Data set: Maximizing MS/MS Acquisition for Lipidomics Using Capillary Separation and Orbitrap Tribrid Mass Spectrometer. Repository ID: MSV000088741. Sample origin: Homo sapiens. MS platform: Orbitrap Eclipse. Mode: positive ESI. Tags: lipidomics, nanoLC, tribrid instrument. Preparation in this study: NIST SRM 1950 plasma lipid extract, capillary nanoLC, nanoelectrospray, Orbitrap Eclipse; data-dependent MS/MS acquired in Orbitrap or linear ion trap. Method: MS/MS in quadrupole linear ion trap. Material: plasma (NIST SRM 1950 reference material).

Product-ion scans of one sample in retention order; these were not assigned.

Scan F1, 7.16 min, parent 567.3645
84.0451 | 17
123.0841 | 15
134.9540 | 6
152.0480 | 6
166.1310 | 26
183.9790 | 13
193.2280 | 4
202.1001 | 26
216.1060 | 12
227.0200 | 7
271.0291 | 6
284.1121 | 43
285.2760 | 22
323.1970 | 4
353.2750 | 9
445.1671 | 6
467.2920 | 5
485.0740 | 11
485.4240 | 100
486.1941 | 4
499.1440 | 5
521.2200 | 4

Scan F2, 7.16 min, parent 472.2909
81.0550 | 9
84.0630 | 5
100.9720 | 7
102.0460 | 60
103.1210 | 15
123.0660 | 42
133.0600 | 10
161.9520 | 7
176.1081 | 12
184.0520 | 14
199.9900 | 5
202.1021 | 5
209.9321 | 15
216.0381 | 98
218.1461 | 5
258.1000 | 100
284.1220 | 5
302.1111 | 7
331.0280 | 6
356.1481 | 6
372.2140 | 42
425.1640 | 6

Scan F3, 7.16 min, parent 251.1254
56.9381 | 14
59.0271 | 100
80.9601 | 12
82.9860 | 6
85.0990 | 4
94.9681 | 11
99.0360 | 24
105.1391 | 7
107.0171 | 4
120.0570 | 8
121.0800 | 4
123.0871 | 7
134.9990 | 25
145.1010 | 6
148.9711 | 24
153.0560 | 5
163.0661 | 5
164.9650 | 5
191.0670 | 21
192.9811 | 8
204.9280 | 4
233.1510 | 17

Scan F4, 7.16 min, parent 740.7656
80.9570 | 15
90.9061 | 8
158.8800 | 9
206.8960 | 14
216.9431 | 100
218.7801 | 9
226.8900 | 32
264.9040 | 10
275.0500 | 10
284.9010 | 12
332.8750 | 14
342.9380 | 30
352.8590 | 18
400.7100 | 17
401.0250 | 12
410.8760 | 30
426.7640 | 8
428.9040 | 10
438.7770 | 9
450.7360 | 9
506.9140 | 9
536.8850 | 9

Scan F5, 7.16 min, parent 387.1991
80.9570 | 58
90.9590 | 26
102.0630 | 29
123.0830 | 34
134.9671 | 100
143.0571 | 30
148.9491 | 30
183.0641 | 37
191.0240 | 40
193.0961 | 31
221.0891 | 27
223.0181 | 33
225.0420 | 61
227.0710 | 93
238.8770 | 23
241.0130 | 37
250.9550 | 42
255.1431 | 61
270.9960 | 26
297.1090 | 24
300.9590 | 35
329.0900 | 31

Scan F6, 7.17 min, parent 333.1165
82.8950 | 25
90.9761 | 71
99.0861 | 28
123.0780 | 36
128.9500 | 49
134.9890 | 100
143.0840 | 26
148.9610 | 40
158.9731 | 30
166.8970 | 35
188.9191 | 23
197.0400 | 59
202.0390 | 35
206.9790 | 30
208.9270 | 19
216.0570 | 24
216.9920 | 32
264.9661 | 29
272.9731 | 22
274.9781 | 23
304.9650 | 24
315.0930 | 32

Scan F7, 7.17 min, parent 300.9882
56.9350 | 18
58.0370 | 17
81.0540 | 32
82.9781 | 19
86.0490 | 100
87.1100 | 48
96.9100 | 26
102.1171 | 47
104.9881 | 76
115.1160 | 20
123.0581 | 70
124.1161 | 41
143.1540 | 28
158.9760 | 22
175.0141 | 25
202.0300 | 31
216.1250 | 45
217.0901 | 18
232.9830 | 17
240.9601 | 20
241.9410 | 31
242.9300 | 41

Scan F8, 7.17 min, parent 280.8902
72.9911 | 33
80.8980 | 45
82.9940 | 100
91.0370 | 58
104.9480 | 35
123.1480 | 12
132.9171 | 12
144.9480 | 70
150.9470 | 13
162.9790 | 14
165.0850 | 12
174.8761 | 19
203.0271 | 12
212.9270 | 26
221.0491 | 32
223.0251 | 58
224.9991 | 14
238.9720 | 14
252.8311 | 16
262.9231 | 12
265.0740 | 26
267.0400 | 76

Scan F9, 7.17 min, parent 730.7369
80.8980 | 25
91.0330 | 15
206.8181 | 21
216.9560 | 100
226.8970 | 26
249.0621 | 14
264.8640 | 34
322.7400 | 19
323.1220 | 17
332.8140 | 27
342.9680 | 23
353.1201 | 28
360.8701 | 17
390.7130 | 32
398.8411 | 16
400.8130 | 35
410.9220 | 15
426.8040 | 14
458.8540 | 23
469.1750 | 15
478.9550 | 14
526.9710 | 17

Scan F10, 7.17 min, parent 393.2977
80.9440 | 42
99.0430 | 33
102.0440 | 81
122.1320 | 56
123.1280 | 100
138.1630 | 27
143.0711 | 54
145.0061 | 23
155.9421 | 23
175.9970 | 23
193.0630 | 48
200.1061 | 70
202.0561 | 33
209.0870 | 53
212.8621 | 22
213.2061 | 30
216.0750 | 65
250.1860 | 42
257.9240 | 22
284.1431 | 21
287.1141 | 34
376.1331 | 24

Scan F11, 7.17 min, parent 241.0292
54.9510 | 7
57.0230 | 11
64.9260 | 5
69.0220 | 12
72.9591 | 4
80.9740 | 9
82.9930 | 11
90.9270 | 21
95.0181 | 6
100.0490 | 11
104.9830 | 100
111.1450 | 5
121.0591 | 5
123.1530 | 5
125.1050 | 5
135.1390 | 4
141.9940 | 6
181.0500 | 5
199.0571 | 5
213.0471 | 6
222.9270 | 24
241.0320 | 92

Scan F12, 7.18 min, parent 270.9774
56.9291 | 3
57.9600 | 2
80.9760 | 9
82.9631 | 7
88.0950 | 3
90.9900 | 7
102.0760 | 3
104.9741 | 39
117.0060 | 11
123.0481 | 7
134.9711 | 100
145.0240 | 6
164.9600 | 3
171.2100 | 2
197.1810 | 3
202.0761 | 3
202.9821 | 8
213.1510 | 3
220.8820 | 3
229.0281 | 3
242.9090 | 6
253.1510 | 4

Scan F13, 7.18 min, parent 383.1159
80.9900 | 9
82.9610 | 4
121.0040 | 4
123.0640 | 4
126.0961 | 3
135.1181 | 14
189.0390 | 6
197.0560 | 4
203.0620 | 100
208.9510 | 3
215.9970 | 6
241.9690 | 13
246.8721 | 7
251.0711 | 4
255.0510 | 4
256.9250 | 3
266.9561 | 5
269.0430 | 3
314.9380 | 8
322.7620 | 5
325.1581 | 6
342.8270 | 8

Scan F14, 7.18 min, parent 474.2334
81.0200 | 6
84.0570 | 3
123.1510 | 29
134.0010 | 7
158.9890 | 12
163.9940 | 2
176.0130 | 8
202.1191 | 4
203.0950 | 5
216.1010 | 100
220.1150 | 6
242.2440 | 2
260.1020 | 61
269.8270 | 3
270.1900 | 2
286.0670 | 3
298.0920 | 3
333.0060 | 3
342.2080 | 3
373.9720 | 3
414.1620 | 5
474.2350 | 67

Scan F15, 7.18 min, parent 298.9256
56.9260 | 8
68.9920 | 7
80.9420 | 56
82.9671 | 16
90.9820 | 22
105.0640 | 100
106.9490 | 6
135.0850 | 12
144.9200 | 7
162.9800 | 39
173.0441 | 13
211.0380 | 6
212.9991 | 11
222.7510 | 9
230.9491 | 21
239.0130 | 7
240.9030 | 44
248.7170 | 11
252.9910 | 7
270.9770 | 6
281.0370 | 40
282.9130 | 15

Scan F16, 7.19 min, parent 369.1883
72.9971 | 4
91.0270 | 15
96.9240 | 6
104.9710 | 14
123.0450 | 3
149.0110 | 84
166.9651 | 88
175.0770 | 5
191.0120 | 4
225.0410 | 8
230.9960 | 4
232.9771 | 15
240.8981 | 4
242.8490 | 4
281.0630 | 19
283.0530 | 7
298.9680 | 100
301.0360 | 6
308.8430 | 4
311.0270 | 5
326.9710 | 8
327.2860 | 5

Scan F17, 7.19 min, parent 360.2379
56.9931 | 4
61.9580 | 7
72.9950 | 9
80.9631 | 9
84.0440 | 9
98.9900 | 16
102.0870 | 100
123.1401 | 26
128.1530 | 4
129.0030 | 5
146.0271 | 6
159.0330 | 39
159.8311 | 4
162.0520 | 4
163.0320 | 7
163.9660 | 7
175.9970 | 20
184.2030 | 5
216.1270 | 49
219.9640 | 5
260.1180 | 21
342.3251 | 4

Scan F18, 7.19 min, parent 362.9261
57.0710 | 8
80.9560 | 18
84.0460 | 8
90.9081 | 100
120.0760 | 6
123.0290 | 14
143.0831 | 10
149.9331 | 8
158.9480 | 48
159.9700 | 43
169.8760 | 7
176.0800 | 10
202.1791 | 12
216.0440 | 6
222.9430 | 7
226.8871 | 10
227.8250 | 9
246.0120 | 6
268.1211 | 7
305.9760 | 10
310.3570 | 7
328.2920 | 7

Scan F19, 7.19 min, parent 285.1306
57.0200 | 3
62.9670 | 3
64.9490 | 2
80.8990 | 100
82.9350 | 3
84.0591 | 4
85.0280 | 2
87.9850 | 3
90.9041 | 34
99.0230 | 4
105.0551 | 2
123.0330 | 5
135.0490 | 3
149.0570 | 12
158.8131 | 5
197.0620 | 2
217.0170 | 6
224.9641 | 4
227.1631 | 2
242.9400 | 4
266.8780 | 2
268.9300 | 4

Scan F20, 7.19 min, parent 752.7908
80.9350 | 20
90.9460 | 11
158.9520 | 26
209.0010 | 13
216.8310 | 100
218.9030 | 70
226.9260 | 83
276.8290 | 12
286.9530 | 13
314.7850 | 15
344.8910 | 25
352.9620 | 20
354.9180 | 36
362.8450 | 12
368.7670 | 13
412.9290 | 41
420.8190 | 18
423.0270 | 26
438.6660 | 12
480.6941 | 17
491.1031 | 12
498.8640 | 21

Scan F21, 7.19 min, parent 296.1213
56.9400 | 4
59.0181 | 4
69.9710 | 3
72.9770 | 22
74.0620 | 10
81.0271 | 3
87.0960 | 4
91.0551 | 43
91.9641 | 13
159.9980 | 15
210.1220 | 7
216.1910 | 8
221.0380 | 3
221.9411 | 3
225.1040 | 52
226.0240 | 100
227.0390 | 17
228.0331 | 17
252.8780 | 8
253.2450 | 10
278.9380 | 5
296.1251 | 57

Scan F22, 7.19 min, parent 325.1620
80.9301 | 90
83.0471 | 52
91.0480 | 25
109.1340 | 43
134.9341 | 32
140.9630 | 30
148.9480 | 38
159.0800 | 30
162.9061 | 26
180.9710 | 27
183.0190 | 34
189.0101 | 100
193.0460 | 42
204.9620 | 27
206.9731 | 47
208.9960 | 31
218.8940 | 26
237.0471 | 24
256.9041 | 52
265.0781 | 39
266.8740 | 56
307.1460 | 44

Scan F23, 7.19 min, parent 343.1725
80.9351 | 100
90.9881 | 42
102.0250 | 8
104.9640 | 6
123.0571 | 24
135.0510 | 5
143.0421 | 16
145.0400 | 7
149.0340 | 11
158.9450 | 12
162.9090 | 7
193.0230 | 5
202.1510 | 14
206.9630 | 6
216.1350 | 6
217.0181 | 13
220.0890 | 4
246.1470 | 4
255.0970 | 7
274.9390 | 6
284.9280 | 8
325.0460 | 5

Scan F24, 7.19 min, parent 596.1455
79.9640 | 4
80.9220 | 4
108.0640 | 100
134.9730 | 4
140.1311 | 3
158.9150 | 4
161.9890 | 3
212.9571 | 4
249.0970 | 4
255.1720 | 3
255.8190 | 5
298.1100 | 9
302.2360 | 4
333.8470 | 4
391.9370 | 6
460.0640 | 3
470.2650 | 3
480.1720 | 3
496.2740 | 4
503.0950 | 20
537.9340 | 3
578.1080 | 4

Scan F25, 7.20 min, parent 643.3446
81.0220 | 7
84.0390 | 6
90.9141 | 3
102.0650 | 11
123.1350 | 33
158.9090 | 6
176.0580 | 5
184.1100 | 6
216.1080 | 100
241.9740 | 5
260.1851 | 20
284.1111 | 3
285.1870 | 3
342.1640 | 8
382.0800 | 13
382.4520 | 3
385.2331 | 7
389.1770 | 5
429.2440 | 74
455.2090 | 3
467.4371 | 3
596.3101 | 3

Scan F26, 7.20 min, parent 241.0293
56.9930 | 9
57.9781 | 5
83.0140 | 5
86.0740 | 56
99.0760 | 5
100.9850 | 21
101.9860 | 5
114.0500 | 17
123.1280 | 8
126.0971 | 47
128.0640 | 5
157.9380 | 100
158.9890 | 9
159.9321 | 31
164.0490 | 6
168.0051 | 23
176.0271 | 29
185.9871 | 7
213.9480 | 12
216.0880 | 73
224.0491 | 9
234.1270 | 7

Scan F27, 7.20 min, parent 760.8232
80.9040 | 8
90.9960 | 8
158.8750 | 19
216.9100 | 75
226.9510 | 100
256.8190 | 8
284.9131 | 11
292.7791 | 10
295.0630 | 11
352.9231 | 33
362.7940 | 16
363.1471 | 7
370.8340 | 12
372.9801 | 11
382.8831 | 9
420.9180 | 37
430.7901 | 11
431.1071 | 8
466.8170 | 8
489.1220 | 8
498.7061 | 8
574.9580 | 8

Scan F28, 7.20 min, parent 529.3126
102.1011 | 100
123.1240 | 29
128.1310 | 9
184.1840 | 25
202.0970 | 10
223.1041 | 7
228.1860 | 9
246.1360 | 10
325.1010 | 9
328.1400 | 7
329.0961 | 7
343.0790 | 7
346.0910 | 7
378.7080 | 7
389.2510 | 17
393.0670 | 6
429.2671 | 35
461.1450 | 7
469.2730 | 8
471.1740 | 17
482.4970 | 7
511.2671 | 9

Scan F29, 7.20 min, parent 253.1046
56.9710 | 47
81.0100 | 51
82.9840 | 34
95.0240 | 31
97.0290 | 36
99.0540 | 60
107.0431 | 22
109.0940 | 26
121.1440 | 24
123.0720 | 53
126.9810 | 22
135.0750 | 100
140.9960 | 53
145.0360 | 25
151.0311 | 26
179.0710 | 44
192.9610 | 36
195.0060 | 33
197.0781 | 78
221.1230 | 23
235.2610 | 39
236.0090 | 26

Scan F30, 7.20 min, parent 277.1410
56.9911 | 13
80.9721 | 100
91.0070 | 24
95.0330 | 5
96.9860 | 6
123.1130 | 9
133.0051 | 5
136.0430 | 6
140.9130 | 41
148.9500 | 11
157.0100 | 15
159.0201 | 14
160.8930 | 9
162.9061 | 15
177.0561 | 5
179.0001 | 6
200.8931 | 5
203.0031 | 6
219.0960 | 15
221.1721 | 5
235.1911 | 46
258.9380 | 10

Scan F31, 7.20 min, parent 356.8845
72.9750 | 11
80.9501 | 50
84.0720 | 10
90.9181 | 100
99.0670 | 10
105.0001 | 39
123.1200 | 46
143.0311 | 78
158.9820 | 25
162.9910 | 14
184.0820 | 13
202.0291 | 29
216.0930 | 71
220.9590 | 100
230.8470 | 17
240.9100 | 32
250.1201 | 41
287.0460 | 15
288.9070 | 34
298.7020 | 13
299.1241 | 15
324.1820 | 10

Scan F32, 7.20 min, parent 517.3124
90.9670 | 17
102.0940 | 100
123.1290 | 40
142.0030 | 13
158.0631 | 13
184.0820 | 17
200.1080 | 56
221.0490 | 39
225.0310 | 33
239.0440 | 40
255.0081 | 25
257.2070 | 44
269.0240 | 14
295.0380 | 16
299.1090 | 15
302.1570 | 33
311.2350 | 15
312.9871 | 24
384.0480 | 18
385.2950 | 17
449.3650 | 95
459.3630 | 14

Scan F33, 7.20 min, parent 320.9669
64.9071 | 9
80.9591 | 81
82.9461 | 39
90.9640 | 14
98.9710 | 32
102.1111 | 14
123.0510 | 19
134.9670 | 100
140.8920 | 25
143.0230 | 14
144.9770 | 18
147.0541 | 10
184.9490 | 37
202.1070 | 10
202.9960 | 91
204.9770 | 10
252.9940 | 24
261.1400 | 10
262.9340 | 22
270.9171 | 8
280.9221 | 10
302.9991 | 21

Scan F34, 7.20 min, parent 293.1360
56.9540 | 14
58.0101 | 18
58.9380 | 7
61.9120 | 10
81.0220 | 51
82.9171 | 8
85.0920 | 8
91.0240 | 11
98.9950 | 9
101.0891 | 59
105.0180 | 46
123.1541 | 67
143.0100 | 31
145.0120 | 27
172.8800 | 7
177.0210 | 9
193.1930 | 39
202.0390 | 100
224.9240 | 25
235.0590 | 27
242.9540 | 40
275.0100 | 8

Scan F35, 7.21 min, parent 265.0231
58.0021 | 5
80.9410 | 100
83.9710 | 9
90.9300 | 5
95.0191 | 6
99.0321 | 8
102.0661 | 22
116.9040 | 5
123.0741 | 9
128.9420 | 17
134.9960 | 19
144.9730 | 22
148.9860 | 9
158.9660 | 11
162.9680 | 5
177.0311 | 6
184.0411 | 8
193.1230 | 5
202.0920 | 10
204.9531 | 6
223.0800 | 12
247.0990 | 5

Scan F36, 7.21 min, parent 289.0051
62.9460 | 2
64.9561 | 4
81.0100 | 11
82.9890 | 4
84.9900 | 2
88.0040 | 8
90.9290 | 98
99.0270 | 6
104.9800 | 11
144.9731 | 2
148.0961 | 100
158.8951 | 2
161.0380 | 3
162.9140 | 7
166.0730 | 76
168.8880 | 6
188.9610 | 3
198.7940 | 2
220.9720 | 14
228.9550 | 4
230.9341 | 6
271.0940 | 4

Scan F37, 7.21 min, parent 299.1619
54.9390 | 9
57.0130 | 13
64.9491 | 10
66.9111 | 8
68.9820 | 10
80.8761 | 51
82.9570 | 13
85.0160 | 8
90.9610 | 20
104.9691 | 100
123.0630 | 18
135.0690 | 10
162.9280 | 39
172.9570 | 12
225.1040 | 7
231.0170 | 26
239.0840 | 7
240.9061 | 46
270.9080 | 9
280.9211 | 53
283.0110 | 18
284.9780 | 9

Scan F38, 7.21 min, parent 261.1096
64.9300 | 4
80.9461 | 90
82.9590 | 12
86.0050 | 3
90.9660 | 3
95.0181 | 3
120.0570 | 3
133.0491 | 3
134.9610 | 100
142.9480 | 3
144.9481 | 3
148.9580 | 4
159.0060 | 2
159.9070 | 3
176.9310 | 3
187.1390 | 3
193.0391 | 3
200.9060 | 5
203.0121 | 15
219.0571 | 6
242.8091 | 3
243.2140 | 3

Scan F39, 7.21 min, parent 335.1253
62.9730 | 2
80.9901 | 26
83.0021 | 13
90.9810 | 9
102.0520 | 2
123.1220 | 2
140.9270 | 5
148.9910 | 5
159.1360 | 2
162.9120 | 2
198.9871 | 4
202.2200 | 3
214.9401 | 3
216.9850 | 4
219.0440 | 3
221.0110 | 2
266.7360 | 4
267.1910 | 2
274.8890 | 2
276.9901 | 5
317.1940 | 2
335.1220 | 100

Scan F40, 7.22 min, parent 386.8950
80.9240 | 49
82.9180 | 15
91.0121 | 14
123.0881 | 18
134.9890 | 100
142.9990 | 16
149.0690 | 13
182.9360 | 16
190.9671 | 21
192.9351 | 14
223.1940 | 13
225.0461 | 17
226.9830 | 25
241.1610 | 15
250.9500 | 22
255.0160 | 17
260.9800 | 11
270.9190 | 30
282.9100 | 15
300.9350 | 12
306.9700 | 10
344.9221 | 10

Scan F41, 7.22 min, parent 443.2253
72.9660 | 9
80.9220 | 9
90.9680 | 20
102.0720 | 14
123.0820 | 20
149.1380 | 20
166.9460 | 24
170.8830 | 15
181.1060 | 9
191.0480 | 29
216.1450 | 8
221.1090 | 70
230.8981 | 7
239.0090 | 100
249.0350 | 50
255.0980 | 10
281.0940 | 8
285.0710 | 9
299.0420 | 24
306.9720 | 22
355.0060 | 14
375.0670 | 17

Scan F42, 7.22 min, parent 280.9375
56.9740 | 12
73.0361 | 26
82.9461 | 100
91.0400 | 59
97.1340 | 12
104.9200 | 29
123.0731 | 19
144.9070 | 51
150.9830 | 10
162.8591 | 11
165.0240 | 11
174.9241 | 24
193.0431 | 9
212.9660 | 34
218.9810 | 9
220.9921 | 32
222.9380 | 52
225.0741 | 15
235.0160 | 17
263.1620 | 13
264.9830 | 30
266.9510 | 56

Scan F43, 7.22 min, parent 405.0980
64.9370 | 29
80.9401 | 100
82.8980 | 55
91.0240 | 57
104.9601 | 71
135.0110 | 52
140.9290 | 19
142.9241 | 28
158.9881 | 22
200.9510 | 46
208.8560 | 28
210.9271 | 23
216.9380 | 36
218.9010 | 26
220.9330 | 24
225.1440 | 27
227.0121 | 29
230.9380 | 35
268.9610 | 26
278.8170 | 29
336.9500 | 33
346.9440 | 20

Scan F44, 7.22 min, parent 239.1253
44.9011 | 22
57.0250 | 13
62.9070 | 6
64.9560 | 7
71.0560 | 5
73.0790 | 38
81.0541 | 10
82.9731 | 5
89.0260 | 23
91.0020 | 55
95.0530 | 6
104.9890 | 13
109.0880 | 9
123.1110 | 16
133.0860 | 13
148.9680 | 5
151.0180 | 7
165.0190 | 7
193.1491 | 5
196.9940 | 11
210.9310 | 6
221.1430 | 100

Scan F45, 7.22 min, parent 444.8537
73.0530 | 28
90.9830 | 50
105.0100 | 40
134.9600 | 43
148.9950 | 28
158.9680 | 29
167.0331 | 14
172.9110 | 32
191.0160 | 25
226.9951 | 21
240.8501 | 72
248.9980 | 16
251.0491 | 10
270.9790 | 12
308.8951 | 33
324.9790 | 17
328.9770 | 15
330.9651 | 16
340.9861 | 20
359.0020 | 100
385.0030 | 11
387.1630 | 10

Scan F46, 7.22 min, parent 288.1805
57.0170 | 8
60.0700 | 8
71.9440 | 9
73.9960 | 48
81.0350 | 9
82.9330 | 11
85.0141 | 48
87.9140 | 6
100.0190 | 13
101.0231 | 6
123.1531 | 14
135.0120 | 8
147.0640 | 16
156.1051 | 13
159.9641 | 7
162.0051 | 41
164.9840 | 13
176.0540 | 7
216.0360 | 5
229.1651 | 12
269.9160 | 6
288.1770 | 100

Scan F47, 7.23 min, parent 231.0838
80.9461 | 73
82.9890 | 13
86.0170 | 11
91.0530 | 16
105.0150 | 100
108.9621 | 9
119.0760 | 11
121.0480 | 19
123.1070 | 8
133.0370 | 9
136.9521 | 7
147.1080 | 12
157.0170 | 14
158.8651 | 10
162.9720 | 47
166.9580 | 8
170.9891 | 13
175.0440 | 10
185.0381 | 11
188.9971 | 18
212.9610 | 13
214.2250 | 8

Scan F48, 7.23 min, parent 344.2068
81.0130 | 8
90.9490 | 4
102.0840 | 7
104.9810 | 3
107.9430 | 6
123.0790 | 21
133.0030 | 3
143.0201 | 3
144.0750 | 25
149.9701 | 4
159.0020 | 6
159.9701 | 5
164.0190 | 10
202.1190 | 6
203.0770 | 100
216.0850 | 4
219.9760 | 4
226.1390 | 6
243.8340 | 4
260.1230 | 3
286.2180 | 4
326.9680 | 5

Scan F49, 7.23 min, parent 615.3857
80.9330 | 18
102.0880 | 52
123.1180 | 51
142.1380 | 17
157.1040 | 11
158.1310 | 11
159.0671 | 18
170.0801 | 13
184.1501 | 17
200.0300 | 17
202.1920 | 10
216.1150 | 100
246.0480 | 37
301.0370 | 11
314.1320 | 17
357.1051 | 10
371.1550 | 64
401.2381 | 62
432.6870 | 12
475.4050 | 13
515.4041 | 47
585.2550 | 10

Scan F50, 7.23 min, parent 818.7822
90.9660 | 12
135.1160 | 9
216.9051 | 100
226.8680 | 41
284.8900 | 9
342.8560 | 22
350.9871 | 9
352.8630 | 44
363.0240 | 10
410.8870 | 54
412.8531 | 9
418.7830 | 10
421.0291 | 28
428.6981 | 9
461.0880 | 9
479.0090 | 11
489.0820 | 10
496.7230 | 9
500.7440 | 18
508.7661 | 10
512.7740 | 9
546.9490 | 13

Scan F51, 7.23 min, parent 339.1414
64.8931 | 8
80.9920 | 20
82.9600 | 15
90.9471 | 50
105.0020 | 27
134.9841 | 100
142.9600 | 9
145.0060 | 12
158.8920 | 19
172.9400 | 23
184.1890 | 8
184.9771 | 7
203.0350 | 83
213.0270 | 6
218.9570 | 6
220.8530 | 9
222.9850 | 6
224.9920 | 6
243.0730 | 9
270.9650 | 33
279.0171 | 10
293.0410 | 9

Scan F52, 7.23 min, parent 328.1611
57.9930 | 10
81.0751 | 30
84.0510 | 24
99.0290 | 12
123.1230 | 61
134.0190 | 16
143.1351 | 48
144.9821 | 19
159.0170 | 8
171.0401 | 8
183.9811 | 10
187.1880 | 10
191.9930 | 11
202.1120 | 66
216.1390 | 26
221.1540 | 82
224.9930 | 37
227.1240 | 12
228.1261 | 43
239.0101 | 100
246.1431 | 7
310.1740 | 7

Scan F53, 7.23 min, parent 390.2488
80.9170 | 17
83.9740 | 13
99.0150 | 12
102.0701 | 100
110.9040 | 8
123.1421 | 31
162.0651 | 10
163.9690 | 17
188.9351 | 10
202.0361 | 19
209.9160 | 38
226.1980 | 7
246.2170 | 36
248.9840 | 26
250.0720 | 9
290.1040 | 49
290.9290 | 8
313.3851 | 10
322.0531 | 13
330.1250 | 9
355.1790 | 13
357.0521 | 8

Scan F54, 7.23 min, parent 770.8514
90.9170 | 6
158.8991 | 15
216.7591 | 11
218.8000 | 6
226.9120 | 100
254.8651 | 9
295.0360 | 8
314.9270 | 8
362.8580 | 18
372.9871 | 7
382.9501 | 11
390.8220 | 7
430.7231 | 6
448.8761 | 9
460.8101 | 6
462.7951 | 7
465.0861 | 6
498.8541 | 13
508.7451 | 9
516.7560 | 7
517.1821 | 8
538.7730 | 7

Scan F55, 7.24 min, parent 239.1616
57.0070 | 11
73.0890 | 53
80.9631 | 9
85.0620 | 4
89.0191 | 30
91.0380 | 64
95.0530 | 9
97.0191 | 8
105.0831 | 12
109.1420 | 6
111.0331 | 10
119.0151 | 5
121.0431 | 8
123.0690 | 16
133.0850 | 10
137.0040 | 6
163.0410 | 10
179.1250 | 5
180.9671 | 5
193.1880 | 8
211.0200 | 7
221.0890 | 100

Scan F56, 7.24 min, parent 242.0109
56.9050 | 14
83.0740 | 7
85.9730 | 73
87.9560 | 7
99.0780 | 10
101.0721 | 31
104.9570 | 8
114.0800 | 22
115.0610 | 7
123.1330 | 17
126.0580 | 60
128.1431 | 14
157.9261 | 100
159.1540 | 10
159.9580 | 43
164.0650 | 7
168.0410 | 42
175.9740 | 49
213.8910 | 20
216.0571 | 81
224.0520 | 13
234.0320 | 16

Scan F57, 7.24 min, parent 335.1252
80.9771 | 64
84.0260 | 16
91.0320 | 19
97.0690 | 18
99.0320 | 15
101.0891 | 22
114.8571 | 14
122.0910 | 85
123.1160 | 37
134.9650 | 17
160.0820 | 15
162.0200 | 32
163.9290 | 19
169.0301 | 15
182.1150 | 35
184.1691 | 15
200.0760 | 100
202.0490 | 19
210.0470 | 96
267.8540 | 16
278.1010 | 30
294.1490 | 14

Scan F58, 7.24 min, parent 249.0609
56.9820 | 36
58.9470 | 17
80.9721 | 25
83.0190 | 22
86.0221 | 12
95.0520 | 19
107.1120 | 31
118.0680 | 34
119.0190 | 20
121.0850 | 18
123.1380 | 18
133.0831 | 22
137.0891 | 14
147.0811 | 11
161.0430 | 50
175.1760 | 16
188.9881 | 26
191.0090 | 100
193.0530 | 62
203.0590 | 26
221.1100 | 38
231.0220 | 25

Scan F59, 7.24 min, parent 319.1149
64.8880 | 13
80.9041 | 82
82.9040 | 10
91.0390 | 18
98.9471 | 21
120.9740 | 8
123.0870 | 8
134.9711 | 100
138.9241 | 17
142.9250 | 10
149.0460 | 10
183.0310 | 15
191.0110 | 23
200.9040 | 8
202.9780 | 87
218.0910 | 8
219.0591 | 7
225.1700 | 12
250.9780 | 13
258.9580 | 16
260.8800 | 8
301.2070 | 10

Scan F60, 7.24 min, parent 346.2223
80.9250 | 45
82.9821 | 16
84.0480 | 10
90.9530 | 33
100.1070 | 11
102.0800 | 100
103.0720 | 41
123.1211 | 33
124.1070 | 19
142.9650 | 28
159.0090 | 17
189.0271 | 13
201.9921 | 12
206.0500 | 21
206.9930 | 11
211.0250 | 13
224.0350 | 95
246.1990 | 27
247.0650 | 50
278.9550 | 24
287.0210 | 20
288.9440 | 26

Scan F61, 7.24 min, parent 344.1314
57.0441 | 3
81.0051 | 10
82.9910 | 2
86.0590 | 9
88.9630 | 3
90.9731 | 3
93.1151 | 2
102.1060 | 5
108.0470 | 6
123.0411 | 10
144.1160 | 16
145.0290 | 3
149.9500 | 3
158.9531 | 3
164.0130 | 8
203.0661 | 100
216.1710 | 3
218.0840 | 4
220.0070 | 4
221.1330 | 3
225.7900 | 3
246.0261 | 2

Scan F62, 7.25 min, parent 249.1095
56.9831 | 24
57.9551 | 58
58.8980 | 14
81.0191 | 60
84.0430 | 78
88.0571 | 18
99.0621 | 77
101.0871 | 17
114.9700 | 15
123.0590 | 42
133.9900 | 13
140.1190 | 14
143.1890 | 12
144.9910 | 90
158.9381 | 25
162.0361 | 15
194.0171 | 14
202.0890 | 100
203.8980 | 16
216.1550 | 21
221.9060 | 15
232.0880 | 29

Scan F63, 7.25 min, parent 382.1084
58.9970 | 9
81.0660 | 9
90.9690 | 11
114.9740 | 4
119.9860 | 14
123.1121 | 5
134.9280 | 7
163.9371 | 55
184.1360 | 4
188.0560 | 4
202.0150 | 5
228.2070 | 12
241.0140 | 100
245.8590 | 8
256.1811 | 7
260.1081 | 4
265.7080 | 4
285.8061 | 5
313.8480 | 9
322.1270 | 10
323.8970 | 8
363.9001 | 9
